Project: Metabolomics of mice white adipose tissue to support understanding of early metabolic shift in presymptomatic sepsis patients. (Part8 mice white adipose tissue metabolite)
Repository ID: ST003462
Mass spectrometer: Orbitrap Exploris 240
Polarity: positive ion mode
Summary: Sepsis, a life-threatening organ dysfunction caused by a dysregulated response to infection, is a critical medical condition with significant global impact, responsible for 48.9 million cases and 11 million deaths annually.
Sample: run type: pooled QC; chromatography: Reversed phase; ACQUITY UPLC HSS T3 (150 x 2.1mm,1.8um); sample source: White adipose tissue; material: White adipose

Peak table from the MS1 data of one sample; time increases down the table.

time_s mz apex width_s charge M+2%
201 487.178 3.1e5 4 1 -
201 266.075 1.4e5 4 - -
205 96.044 1.6e5 37 1 -
206 74.096 2.0e5 38 - -
207 89.964 7.4e5 7 - -
207 281.899 8.3e4 110 - -
208 84.044 1.7e5 35 - -
208 79.956 1.2e5 78 - -
211 137.970 8.4e4 91 - -
211 136.953 7.5e4 92 - -
212 89.964 8.2e5 20 1 -
212 264.873 3.1e5 112 - -
212 152.057 1.7e5 5 - -
213 119.959 1.4e5 11 - -
213 175.108 7.5e4 5 - -
214 107.070 2.7e5 6 1 -
214 89.060 1.7e5 7 - -
216 318.792 7.4e4 110 - -
217 263.889 2.7e5 112 - -
217 484.828 1.3e5 89 1 10
217 90.948 7.6e4 111 - -
217 145.134 7.6e4 247 - -
218 177.956 1.5e5 125 - -
219 119.959 1.4e5 18 - -
220 282.883 1.2e5 92 - -
221 136.062 4.3e5 8 1 -
225 186.058 1.1e5 7 1 -
227 246.145 8.8e4 5 - -
227 132.102 3.6e5 2 - -
227 87.044 8.6e4 7 - -
230 232.027 9.3e4 6 - -
231 99.080 1.7e5 5 1 -
231 114.055 8.5e4 11 - -
235 218.139 4.6e5 6 1 -
235 69.045 3.2e5 7 - -
236 89.964 7.1e5 9 - -
239 375.235 9.3e4 7 1 -
241 69.045 2.7e5 6 - -
241 134.961 8.8e4 117 - -
241 242.089 6.9e5 5 1 11
